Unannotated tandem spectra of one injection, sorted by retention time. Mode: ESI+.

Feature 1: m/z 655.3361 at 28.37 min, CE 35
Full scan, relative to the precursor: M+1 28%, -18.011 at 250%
331.140 100
637.230 35
611.374 24
493.378 22
441.495 14
623.403 14
475.047 13
619.516 11
593.868 11
521.142 11
443.198 10
573.407 10
483.174 10
428.342 9
374.652 9
523.364 8
574.676 8
589.988 8
297.148 8
316.205 8
566.970 7
489.587 7
597.286 7
442.155 7
427.294 7
281.155 6
419.168 6
595.292 6

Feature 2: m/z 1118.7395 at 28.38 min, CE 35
557.409 100
1100.575 91
900.729 66
808.388 51
879.528 46
956.617 46
1074.612 46
1016.698 42
892.506 40
1053.443 33
768.251 28

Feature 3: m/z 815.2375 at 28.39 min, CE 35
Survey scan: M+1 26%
345.269 100
507.242 44
771.544 30
754.556 14
797.278 12
653.266 12
639.340 12
755.336 10
779.042 9
440.110 9
309.260 8
489.266 8
768.433 7
621.600 6
439.332 6
729.495 6
736.536 5
637.008 5
630.359 5
315.041 5
617.118 5
523.071 4
471.322 4
634.179 4
545.293 4
652.059 3
699.052 3
574.611 3

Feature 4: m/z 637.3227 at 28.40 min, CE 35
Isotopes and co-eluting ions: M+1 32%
619.294 100
493.322 41
475.410 37
601.307 32
576.418 23
577.381 21
283.256 16
355.359 16
211.205 14
583.242 14
457.198 12
411.225 10
209.176 9
337.201 8
509.344 7
383.128 7
301.227 7
393.251 6
474.754 5
191.171 5
527.425 5
401.357 5
295.195 5
511.264 4
375.220 4
319.207 4
409.336 4
517.327 4

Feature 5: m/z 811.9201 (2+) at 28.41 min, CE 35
737.483 100
680.569 57
736.746 36
788.991 28
681.506 15
666.640 14
794.140 14
1166.549 14
1165.545 12
723.234 12
1066.270 9
728.542 8
1223.527 8
723.991 4
794.905 4
1067.544 4
1222.454 4
802.741 4
1164.547 4
1167.431 4
995.398 4
738.490 3
667.563 3
1224.504 2
780.785 2
1221.375 2
994.503 2
996.411 2

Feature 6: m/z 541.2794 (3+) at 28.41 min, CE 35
736.544 100
491.363 14
509.639 8
680.073 5
497.872 5
525.697 4
737.445 3
525.074 2
626.239 2
582.792 2
482.140 1
456.240 1
483.910 1

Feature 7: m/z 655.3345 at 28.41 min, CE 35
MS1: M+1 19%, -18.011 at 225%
493.231 100
637.188 81
331.151 71
475.449 38
623.189 36
558.745 27
574.342 23
483.411 21
319.218 19
501.681 18
383.440 17
625.419 16
579.308 13
316.282 13
509.766 13
557.316 12
619.699 12
443.247 11
277.116 11
342.323 11
589.724 11
609.464 10
299.256 10
395.110 9
541.669 9
511.476 9
530.934 8
538.262 8

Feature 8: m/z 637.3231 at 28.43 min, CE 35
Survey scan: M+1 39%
619.259 100
475.245 60
493.327 48
601.322 34
576.385 30
283.263 22
211.186 17
411.211 15
577.475 14
355.264 13
457.271 13
209.214 11
583.256 10
301.219 9
267.186 8
337.160 7
491.312 7
383.306 7
193.165 7
401.334 6
191.203 6
393.326 6
311.152 5
509.279 5
439.355 5
545.292 5
565.286 5
541.389 5

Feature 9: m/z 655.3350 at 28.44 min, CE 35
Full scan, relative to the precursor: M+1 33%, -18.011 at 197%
331.126 100
637.226 91
475.231 72
443.419 54
573.615 51
493.247 50
611.302 27
574.415 23
283.202 23
301.291 17
619.133 17
581.340 17
610.174 16
642.080 16
285.225 15
427.178 15
465.371 14
490.237 14
439.086 14
363.058 14
413.141 12
255.108 11
592.945 10
411.030 10
207.206 10
455.488 9
299.346 9
540.218 9

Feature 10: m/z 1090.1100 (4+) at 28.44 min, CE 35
1413.254 100
1050.072 63
1574.858 49
722.145 46
1412.582 43
1457.992 33
786.116 30
1393.756 29
1209.649 22
956.058 20
1237.022 20
710.377 17
548.938 16
1037.765 16
777.477 13
766.789 13
1272.322 13
654.170 12
1469.382 11
1394.480 11
1574.151 10
1142.647 9
1044.254 9
1144.044 8
983.528 8
540.603 8
943.308 8
596.790 8

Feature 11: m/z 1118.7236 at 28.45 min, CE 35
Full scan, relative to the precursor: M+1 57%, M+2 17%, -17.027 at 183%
956.563 100
549.736 60
808.356 54
938.128 50
602.381 47
784.154 43
663.270 42
744.789 31
585.364 19
822.707 14
618.627 13
758.935 12
508.486 9
650.246 9

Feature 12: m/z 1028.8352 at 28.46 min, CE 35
866.252 100
899.128 56
902.995 46
638.206 34
738.539 30
601.511 29
600.501 29
610.528 29
539.236 27
964.758 25
724.379 24
836.360 23
595.295 23
848.254 23
791.371 22
900.875 21
582.404 21
723.560 20
992.353 20
482.409 20
766.350 20
497.014 19
997.376 18
780.554 18
996.515 17
554.444 16
968.898 16
470.256 16

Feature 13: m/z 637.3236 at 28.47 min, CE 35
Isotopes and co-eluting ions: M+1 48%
619.294 100
475.230 56
493.246 44
601.351 38
576.357 27
283.190 26
411.279 19
457.293 18
209.149 18
211.192 16
577.272 14
295.319 13
583.391 11
439.276 11
301.147 11
563.271 9
355.223 9
555.203 8
375.314 8
319.230 7
227.125 7
353.187 7
191.127 7
421.272 6
267.167 6
547.190 6
337.154 5
401.230 5

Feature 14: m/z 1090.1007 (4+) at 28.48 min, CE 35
1413.303 100
1574.918 99
1050.104 66
1574.250 48
1037.821 45
1412.657 43
1394.099 41
722.120 39
1209.501 32
1458.271 29
785.821 28
955.967 26
786.511 26
766.971 24
1457.640 21
777.543 19
1236.982 17
1224.103 16
1272.557 15
654.000 15
605.152 15
1036.084 13
1210.458 12
842.427 12
710.430 12
942.610 9
850.922 9
1379.965 8

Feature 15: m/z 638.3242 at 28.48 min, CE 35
620.281 100
476.377 77
494.327 42
602.338 39
493.381 20
211.140 20
283.110 19
458.280 18
411.328 13
475.255 13
584.261 12
578.391 11
394.214 11
412.267 11
356.341 10
500.530 10
284.116 10
355.256 9
286.281 8
556.391 8
492.186 8
295.215 8
546.310 7
210.073 7
410.325 6
268.287 6
296.300 6
193.124 6

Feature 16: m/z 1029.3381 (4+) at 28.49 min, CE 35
1010.842 100
867.260 100
600.495 69
1220.657 62
611.431 55
601.509 52
384.308 51
1184.412 43
1015.007 42
1219.211 37
515.455 27
864.688 27
578.468 26
964.729 25
1456.824 24
719.278 24
1121.620 24
723.874 24
992.332 23
862.388 22
967.658 22
725.193 21
1690.096 21
827.259 20
872.774 20
868.351 20
930.595 19
756.163 18

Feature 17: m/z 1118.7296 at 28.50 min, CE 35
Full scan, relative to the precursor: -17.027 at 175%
904.031 100
604.802 54
1090.348 53
1036.167 52
1074.688 36
938.374 25
595.709 20

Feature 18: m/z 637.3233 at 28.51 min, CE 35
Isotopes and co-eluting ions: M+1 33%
619.333 100
475.308 57
493.234 44
601.200 36
576.335 30
283.272 26
457.262 17
583.362 15
411.201 15
211.207 14
295.308 13
355.214 13
577.408 12
563.165 10
209.110 8
301.198 8
391.207 7
509.478 7
267.263 7
499.311 6
555.241 6
447.329 6
353.158 6
409.295 6
545.195 6
191.144 6
565.133 5
547.315 5

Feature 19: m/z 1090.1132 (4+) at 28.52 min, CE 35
1412.978 100
1574.696 72
786.093 30
1050.046 28
721.979 26
1037.741 23
767.013 20
710.639 19
1209.675 18
1393.715 14
956.216 13
942.362 10
1458.245 10
653.893 10
1394.422 9
1457.571 9
1143.419 9
1236.812 8
1575.576 8
605.507 8
1029.476 7
1272.492 7
1469.922 6
1210.659 6
1036.562 6
1142.236 6
943.415 5
1413.868 5

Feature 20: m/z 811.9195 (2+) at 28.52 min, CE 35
737.141 100
681.005 32
788.981 22
680.279 21
737.969 20
794.178 11
723.458 11
1166.478 10
1165.538 10
666.989 9
666.175 6
728.660 6
1223.459 5
1066.594 5
802.507 4
1164.395 4
995.431 3
1067.452 3
722.783 3
1222.627 3
996.484 3
1221.918 3
1167.534 2
795.038 2
308.189 2
682.148 2
1065.555 2
780.248 2

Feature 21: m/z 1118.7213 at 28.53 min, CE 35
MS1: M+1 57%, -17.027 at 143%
990.800 100
987.655 55
718.571 38
1040.407 38
809.621 31
1009.204 30
856.565 26
914.741 25
794.266 18
690.240 16
837.924 11

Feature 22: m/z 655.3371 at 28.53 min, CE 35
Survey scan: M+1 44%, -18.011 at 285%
637.343 100
443.186 43
331.140 42
493.135 24
623.447 22
453.110 15
565.168 15
475.568 13
410.882 13
315.997 12
585.435 12
483.857 12
611.472 11
574.388 10
447.397 9
301.204 9
594.458 9
433.349 8
436.119 8
476.203 8
619.220 7
539.402 7
457.047 6
267.303 6
478.769 5
401.404 5
625.392 5
214.830 5

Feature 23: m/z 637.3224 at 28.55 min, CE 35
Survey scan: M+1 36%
619.222 100
475.235 70
493.329 53
576.326 35
601.272 32
283.265 25
577.294 21
211.176 20
411.214 20
457.378 18
583.314 17
355.245 13
209.050 13
267.186 12
301.234 10
555.150 9
383.336 9
295.251 9
193.246 7
227.165 7
319.385 6
273.145 6
473.361 6
392.969 6
491.214 6
401.230 5
439.410 5
547.234 5

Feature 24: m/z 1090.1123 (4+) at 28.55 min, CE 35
1412.935 100
1574.649 50
1049.947 31
767.058 27
786.162 23
1393.998 22
1209.586 18
722.193 17
1037.554 16
942.391 12
777.518 12
1237.207 10
710.497 10
1210.614 10
1458.298 10
943.152 9
1143.959 8
956.335 8
1272.538 8
1236.508 7
1413.714 7
1280.733 7
928.295 6
1050.695 6
1036.234 6
1044.386 6
1687.781 5
745.419 5

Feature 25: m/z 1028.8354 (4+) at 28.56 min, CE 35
600.503 100
969.047 74
992.245 71
1064.448 56
1220.598 56
866.380 46
1007.193 46
497.459 45
1334.500 44
864.067 36
610.414 35
785.298 34
848.081 33
706.662 32
976.465 27
718.938 27
565.461 27
611.365 26
1574.935 25
583.308 25
844.312 25
993.475 24
592.355 24
601.388 23
928.861 23
977.922 23
1061.527 23
495.244 22

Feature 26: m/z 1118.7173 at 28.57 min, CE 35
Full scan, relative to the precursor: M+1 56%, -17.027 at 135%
1100.526 100
665.293 41
850.103 38
809.461 32
1104.481 19
908.196 16
672.484 9

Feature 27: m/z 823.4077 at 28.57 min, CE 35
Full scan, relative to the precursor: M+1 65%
787.305 100
805.260 60
610.202 48
759.204 39
778.561 23
661.226 23
749.215 22
494.255 21
649.451 17
747.988 15
708.845 14
776.536 14
727.917 13
584.635 12
694.103 11
788.070 11
725.885 10
508.128 10
663.529 9
682.692 9
798.379 8
789.738 8
699.630 8
267.326 8
740.464 7
648.589 7
720.798 7
774.314 7

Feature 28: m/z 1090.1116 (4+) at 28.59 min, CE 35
1574.652 100
1413.327 83
1050.238 69
722.005 47
1412.640 44
766.991 38
786.150 38
1209.620 34
1038.089 34
1236.831 30
1393.736 25
777.567 22
1457.892 21
1037.462 20
842.486 20
605.349 16
1142.243 16
1337.481 12
942.377 12
956.167 12
1144.047 10
1071.833 10
1404.228 10
943.255 9
596.540 9
1224.078 8
958.424 8
1068.606 8

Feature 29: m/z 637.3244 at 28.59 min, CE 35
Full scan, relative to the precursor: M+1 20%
619.252 100
475.269 69
577.474 39
601.291 33
493.320 30
283.213 18
576.384 16
425.288 13
411.125 12
583.277 12
457.343 12
301.175 12
355.239 10
499.279 8
393.193 7
555.202 7
337.117 7
211.129 7
517.303 6
227.189 6
565.299 6
193.188 6
209.092 6
267.302 6
548.359 5
481.252 4
409.330 4
391.336 4

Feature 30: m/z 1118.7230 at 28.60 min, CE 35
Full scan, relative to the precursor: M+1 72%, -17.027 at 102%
1088.491 100
1100.482 88
1006.613 41
827.452 29
920.599 29
590.154 24
896.724 21
962.692 14

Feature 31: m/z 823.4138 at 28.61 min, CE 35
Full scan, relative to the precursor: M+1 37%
787.446 100
661.210 57
610.369 35
770.382 32
793.928 30
804.957 30
488.864 21
714.856 20
723.487 20
737.359 16
759.079 16
549.044 15
681.414 15
741.597 14
581.842 13
629.289 12
693.147 12
683.484 12
784.972 10
310.247 9
795.640 9
643.657 8
540.468 8
779.047 7
798.612 7
536.561 6
584.278 6
689.027 6

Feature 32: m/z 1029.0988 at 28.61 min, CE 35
600.365 100
997.612 30
936.893 25
879.472 20
978.315 20
788.209 19
610.231 17
601.680 12
726.402 12
844.580 11
566.138 10
969.547 10
611.182 10
719.854 10
922.328 9
791.453 9
967.805 9
785.217 9
724.360 9
917.341 9
992.782 8
901.074 8
1005.928 8
787.130 8
809.312 8
427.247 8
867.316 7
866.648 7

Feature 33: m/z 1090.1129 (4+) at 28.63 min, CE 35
1413.579 100
1575.141 79
1412.813 36
722.132 36
786.234 34
1236.961 34
1209.589 31
1050.344 26
1037.717 25
1458.381 25
1394.015 23
1394.702 23
767.227 19
1210.575 18
1574.459 18
1576.071 12
842.718 12
1272.700 10
723.068 10
956.274 9
1329.029 9
777.667 9
710.334 9
1457.479 8
1038.597 7
943.213 7
605.574 7
1142.282 7

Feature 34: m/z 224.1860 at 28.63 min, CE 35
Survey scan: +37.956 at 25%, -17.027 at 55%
207.058 100
208.021 73
183.008 45
198.989 5
197.164 4
188.053 4
161.014 4
209.989 3
196.050 3
158.933 2
189.027 2
94.899 2
176.981 2
178.007 2
179.187 1
194.922 1
162.096 1
208.963 1
134.098 1

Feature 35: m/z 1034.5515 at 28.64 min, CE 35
1016.491 100
416.475 7
578.514 6
398.416 5
902.507 5
1017.503 4
872.469 3
560.614 1
380.382 1

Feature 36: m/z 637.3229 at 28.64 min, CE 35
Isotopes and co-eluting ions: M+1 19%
619.314 100
475.314 87
577.523 54
601.176 37
493.301 33
355.211 22
411.041 13
209.099 12
283.192 11
457.205 11
583.156 10
555.249 9
576.559 9
425.292 8
545.320 8
337.255 8
295.355 8
499.168 7
520.251 7
563.325 6
403.693 6
517.209 6
347.288 6
409.301 6
573.379 5
267.222 5
541.489 5
383.299 5

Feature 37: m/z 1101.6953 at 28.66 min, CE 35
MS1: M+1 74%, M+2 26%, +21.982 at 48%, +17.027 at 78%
666.247 100
665.240 61
1084.562 41
647.192 24
648.315 24
1044.483 23
486.258 19
485.431 17
989.551 10
892.574 8
893.374 7
1074.336 6
536.254 5
339.163 5
607.144 5
971.363 5
504.271 5
608.369 4
599.404 4
746.486 4
392.208 4
505.224 4
487.228 3
891.422 3
514.302 3
391.237 3
633.464 2
515.223 2

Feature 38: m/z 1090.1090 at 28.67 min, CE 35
942.833 100
721.985 93
1037.366 82
1049.999 78
785.969 52
710.319 43
955.983 39
548.789 37
1030.555 37
924.006 36
766.872 36
604.131 34
713.436 32
1029.062 29
983.633 28
1071.367 24
625.751 21
819.333 20
1038.260 20
879.383 19
842.919 19
502.613 18
672.545 17
834.404 17
736.467 16
1008.993 16
653.788 16
607.907 16

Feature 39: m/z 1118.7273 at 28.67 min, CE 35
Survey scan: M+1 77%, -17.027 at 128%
1100.679 100
902.077 97
795.600 81
508.194 41
817.878 38
446.291 37
1058.682 27
720.350 20
883.598 15
635.562 14

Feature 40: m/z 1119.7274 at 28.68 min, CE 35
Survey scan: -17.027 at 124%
1022.052 100
985.528 81
1039.906 71
1056.825 38
861.450 33
779.560 29
1004.374 24
899.351 23
581.335 17

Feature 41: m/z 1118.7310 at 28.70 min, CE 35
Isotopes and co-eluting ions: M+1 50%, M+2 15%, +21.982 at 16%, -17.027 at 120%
987.902 100
1027.764 81
904.171 34
1100.045 30
955.178 19

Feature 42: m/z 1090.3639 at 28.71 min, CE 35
786.062 100
722.124 89
1050.252 67
1038.193 65
766.909 64
605.207 60
1037.514 58
955.901 50
548.974 46
777.443 45
710.416 42
1036.317 36
942.641 33
690.421 30
1030.334 25
591.883 21
540.171 21
596.392 20
1028.711 20
842.805 18
899.131 18
934.116 17
869.693 16
965.309 16
867.674 15
484.323 14
526.539 13
1069.871 13

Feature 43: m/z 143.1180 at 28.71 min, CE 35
125.024 100
102.097 21
97.099 4
98.943 4
134.085 3
71.057 2
83.075 2
69.076 2
120.083 1
101.098 1

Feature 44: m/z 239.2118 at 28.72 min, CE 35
221.182 100
208.158 66
132.941 50
229.765 44
207.101 30
203.165 25
181.067 21
231.883 19
178.981 18
197.980 16
193.175 15
131.009 14
195.151 12
168.946 12
168.110 10
174.852 9
88.011 9
183.048 9
85.062 7
142.155 6
167.104 6
222.939 6
163.004 5
87.099 5
204.032 4
221.840 4
143.978 4
77.051 3

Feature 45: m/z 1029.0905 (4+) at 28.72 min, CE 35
600.534 100
1010.810 57
1354.814 41
979.035 27
1064.395 26
601.611 23
1203.758 22
867.357 22
866.399 21
1219.665 20
969.470 20
1220.798 20
438.255 19
366.004 17
1164.164 17
954.302 16
836.373 16
1456.516 16
1485.996 16
1221.937 16
960.371 16
1574.378 15
424.153 15
636.020 15
1011.570 15
706.051 14
1526.892 13
583.338 13

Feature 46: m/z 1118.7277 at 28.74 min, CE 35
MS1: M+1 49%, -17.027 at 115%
1100.511 100
664.494 76
788.259 75
396.447 67
937.994 65
884.379 60
1074.530 49
983.956 49
522.384 18

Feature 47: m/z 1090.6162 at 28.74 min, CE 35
1050.236 100
766.978 70
786.334 70
605.152 46
1037.448 41
722.373 38
956.563 38
886.355 24
710.369 22
1038.213 22
887.000 21
787.074 21
777.969 18
1030.638 18
843.254 17
745.898 15
721.708 14
899.150 13
768.059 13
605.880 13
754.303 12
924.990 12
1051.068 11
973.532 10
943.509 10
842.232 10
966.756 9
955.870 9

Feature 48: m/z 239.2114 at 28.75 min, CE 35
221.187 100
208.112 79
133.172 48
208.961 30
181.152 24
89.125 23
203.156 15
204.133 14
175.224 13
166.049 11
179.200 10
198.772 9
223.228 8
222.059 8
212.064 8
153.173 7
117.075 6
193.008 5
113.056 5
197.223 4
163.116 4
206.892 4
168.000 4
201.858 3
155.195 3
167.076 3
131.143 3
196.074 3

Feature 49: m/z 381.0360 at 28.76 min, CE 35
312.961 100
311.994 33

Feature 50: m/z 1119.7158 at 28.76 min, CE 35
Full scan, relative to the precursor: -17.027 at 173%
1083.568 100
818.083 54
957.625 36
706.632 25
805.231 16
717.529 15

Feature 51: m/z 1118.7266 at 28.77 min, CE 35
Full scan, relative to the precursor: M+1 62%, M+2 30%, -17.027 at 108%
1090.906 100
920.316 63
1011.218 48
1037.130 47
936.355 43
666.222 38
398.818 27
501.193 26
905.328 25
414.141 25
315.110 19
960.780 19
518.982 17
839.360 17
1074.379 17
1084.729 16
1091.529 16

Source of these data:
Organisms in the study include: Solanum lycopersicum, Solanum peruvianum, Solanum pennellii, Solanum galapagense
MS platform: LTQ-FT (Thermo Fisher Scientific)
This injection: tissue: fruit; organism: Solanum pennellii; cultivar: LA0716
Study: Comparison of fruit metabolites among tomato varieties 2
